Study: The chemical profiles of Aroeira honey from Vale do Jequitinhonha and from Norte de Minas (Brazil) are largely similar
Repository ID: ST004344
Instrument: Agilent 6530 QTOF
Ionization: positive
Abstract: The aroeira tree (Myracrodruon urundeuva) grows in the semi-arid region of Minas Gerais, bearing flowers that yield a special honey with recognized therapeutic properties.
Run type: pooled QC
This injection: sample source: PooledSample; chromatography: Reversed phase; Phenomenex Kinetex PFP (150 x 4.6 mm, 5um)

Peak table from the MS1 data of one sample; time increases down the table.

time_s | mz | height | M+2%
83 | 109.101 | 1.4e3 | -
83 | 213.184 | 1.1e3 | -
83 | 168.948 | 1.1e3 | -
84 | 445.797 | 1.8e3 | -
84 | 244.941 | 1.8e3 | -
86 | 109.944 | 1.6e3 | -
87 | 273.184 | 1.5e3 | -
87 | 110.956 | 1.6e3 | -
87 | 126.967 | 1.2e3 | -
87 | 392.285 | 1.2e3 | -
88 | 132.102 | 1.5e3 | -
88 | 123.115 | 1.3e3 | -
89 | 104.009 | 3.5e3 | -
89 | 158.003 | 1.6e3 | -
89 | 110.009 | 1.4e3 | -
89 | 181.985 | 1.4e3 | -
89 | 130.008 | 1.3e3 | -
89 | 132.005 | 1.2e3 | -
89 | 161.981 | 1.2e3 | -
89 | 271.263 | 1.1e3 | -
89 | 102.013 | 1.1e3 | -
89 | 193.930 | 1.7e3 | -
90 | 149.054 | 2.5e3 | -
91 | 100.956 | 1.1e3 | -
91 | 124.937 | 1.1e3 | -
92 | 203.053 | 1.6e3 | -
92 | 174.090 | 1.1e3 | -
93 | 338.340 | 1.3e3 | -
93 | 207.033 | 1.1e3 | -
93 | 124.965 | 1.2e3 | -
93 | 392.290 | 1.1e3 | -
93 | 250.882 | 1.1e3 | -
94 | 167.036 | 1.5e3 | -
94 | 129.057 | 1.3e3 | -
94 | 240.942 | 2.8e3 | -
94 | 112.971 | 1.2e3 | -
95 | 218.931 | 1.6e3 | -
95 | 198.931 | 1.5e3 | -
96 | 140.956 | 3.7e3 | -
96 | 109.944 | 1.7e3 | -
96 | 125.928 | 1.5e3 | -
96 | 132.003 | 1.2e3 | -
96 | 122.097 | 2.8e3 | -
97 | 154.973 | 1.4e3 | -
97 | 331.320 | 1.1e3 | -
97 | 113.059 | 1.4e3 | -
98 | 220.924 | 1.5e3 | -
98 | 338.342 | 1.5e3 | -
100 | 168.950 | 1.9e3 | -
100 | 106.972 | 1.7e3 | -
100 | 250.088 | 1.3e3 | -
101 | 311.141 | 1.2e3 | -
101 | 109.943 | 2.7e3 | -
102 | 122.097 | 2.8e3 | -
102 | 138.964 | 4.0e3 | -
102 | 124.935 | 1.2e3 | -
103 | 207.032 | 1.2e3 | -
103 | 179.072 | 1.4e3 | -
103 | 135.080 | 1.1e3 | -
103 | 331.321 | 1.1e3 | -
104 | 371.314 | 1.1e3 | -
104 | 167.034 | 1.7e3 | -
104 | 154.977 | 1.4e3 | -
104 | 441.296 | 1.1e3 | -
105 | 152.980 | 2.2e3 | -
106 | 142.948 | 1.4e3 | -
106 | 116.931 | 1.2e3 | -
106 | 216.939 | 1.1e3 | -
107 | 133.066 | 1.2e3 | -
108 | 118.086 | 2.5e3 | -
109 | 193.930 | 2.1e3 | -
109 | 151.028 | 1.3e3 | -
109 | 234.908 | 1.6e3 | -
110 | 338.343 | 1.2e3 | -
111 | 446.799 | 1.1e3 | -
112 | 122.946 | 1.7e3 | -
113 | 203.053 | 1.5e3 | -
113 | 181.988 | 1.2e3 | -
115 | 441.297 | 1.3e3 | -
115 | 122.096 | 4.3e3 | -
115 | 122.967 | 2.6e3 | -
115 | 109.944 | 2.2e3 | -
115 | 315.157 | 1.7e3 | -
115 | 125.927 | 1.6e3 | -
115 | 124.037 | 1.4e3 | -
116 | 121.029 | 4.3e3 | -
116 | 141.002 | 2.4e3 | -
116 | 273.185 | 1.5e3 | -
116 | 924.013 | 1.4e3 | -
117 | 124.964 | 1.3e3 | -
117 | 250.881 | 1.3e3 | -
117 | 297.240 | 2.0e3 | -
117 | 943.991 | 1.4e3 | -
117 | 161.096 | 1.1e3 | -
118 | 329.173 | 2.4e3 | -
118 | 135.080 | 1.3e3 | -
118 | 142.949 | 1.3e3 | -
118 | 151.029 | 1.3e3 | -
119 | 161.059 | 3.1e3 | -
119 | 244.942 | 2.0e3 | -
120 | 114.064 | 1.1e3 | -
120 | 234.149 | 2.5e3 | -
120 | 393.300 | 1.9e3 | -
120 | 179.069 | 1.7e3 | -
120 | 100.958 | 1.2e3 | -
121 | 179.072 | 1.3e3 | -
122 | 150.112 | 1.9e3 | -
123 | 232.133 | 4.3e3 | -
123 | 241.944 | 2.2e3 | -
123 | 129.054 | 1.2e3 | -
123 | 198.930 | 1.3e3 | -
125 | 100.955 | 2.9e3 | -
125 | 167.960 | 1.9e3 | -
125 | 163.980 | 1.1e3 | -
126 | 112.971 | 4.7e3 | -
126 | 143.969 | 3.9e3 | -
126 | 108.963 | 3.4e3 | -
126 | 173.935 | 2.8e3 | -
126 | 143.056 | 2.7e3 | -
126 | 393.296 | 2.4e3 | -
126 | 214.916 | 2.4e3 | -
126 | 103.944 | 2.2e3 | -
126 | 192.935 | 1.7e3 | -
126 | 148.953 | 1.7e3 | -
126 | 224.911 | 1.5e3 | -
126 | 146.933 | 1.4e3 | -
126 | 154.971 | 1.4e3 | -
126 | 441.296 | 1.3e3 | -
126 | 113.008 | 1.3e3 | -
126 | 162.981 | 1.3e3 | -
126 | 208.939 | 1.3e3 | -
126 | 140.916 | 1.1e3 | -
126 | 146.959 | 3.6e3 | -
126 | 188.919 | 3.3e3 | -
126 | 121.954 | 2.4e3 | -
126 | 194.928 | 2.1e3 | -
126 | 110.958 | 1.6e3 | -
126 | 128.024 | 1.6e3 | -
126 | 180.901 | 1.6e3 | -
126 | 179.903 | 1.5e3 | -
126 | 223.990 | 1.3e3 | -
126 | 130.947 | 1.2e3 | -
126 | 353.307 | 1.1e3 | -
126 | 176.963 | 1.1e3 | -
127 | 161.980 | 4.6e3 | -
127 | 101.977 | 4.3e3 | -
127 | 104.941 | 2.8e3 | -
127 | 122.952 | 2.4e3 | -
127 | 174.967 | 1.8e3 | -
127 | 168.895 | 1.8e3 | -
127 | 224.903 | 1.6e3 | -
127 | 347.135 | 1.3e3 | -
127 | 234.876 | 1.3e3 | -
127 | 311.139 | 1.3e3 | -
127 | 353.304 | 1.2e3 | -
127 | 329.175 | 1.2e3 | -
127 | 220.881 | 1.1e3 | -
127 | 172.873 | 2.5e3 | -
127 | 181.903 | 2.1e3 | -
127 | 168.955 | 1.6e3 | -
127 | 116.994 | 1.3e3 | -
128 | 106.065 | 4.5e3 | -
128 | 116.931 | 1.3e3 | -
128 | 154.906 | 1.4e3 | -
128 | 109.944 | 1.3e3 | -
128 | 111.046 | 1.1e3 | -
129 | 218.930 | 2.6e3 | -
129 | 234.872 | 1.7e3 | -
129 | 175.920 | 1.3e3 | -
129 | 392.289 | 1.2e3 | -
130 | 134.893 | 2.0e3 | -
130 | 122.948 | 1.3e3 | -
130 | 124.966 | 1.2e3 | -
130 | 120.906 | 1.1e3 | -
131 | 152.904 | 2.6e3 | -
131 | 382.146 | 1.4e3 | -
131 | 112.956 | 1.2e3 | -
131 | 118.087 | 1.9e3 | -
131 | 110.070 | 1.2e3 | -
131 | 198.932 | 1.2e3 | -
132 | 445.799 | 1.4e3 | -
132 | 154.975 | 1.2e3 | -
132 | 309.121 | 1.1e3 | -
132 | 130.008 | 1.3e3 | -
133 | 409.271 | 3.8e3 | -
133 | 274.140 | 2.6e3 | -
133 | 238.119 | 1.6e3 | -
134 | 264.844 | 3.8e3 | -
134 | 266.843 | 1.9e3 | -
134 | 214.849 | 1.8e3 | -
134 | 358.835 | 1.6e3 | -
134 | 500.754 | 1.5e3 | -
134 | 432.771 | 1.4e3 | -
134 | 320.870 | 1.3e3 | -
134 | 258.900 | 1.2e3 | -
135 | 336.843 | 4.6e3 | -
135 | 292.846 | 4.6e3 | -
135 | 124.924 | 4.3e3 | -
135 | 282.816 | 3.6e3 | -
135 | 442.796 | 1.8e3 | -
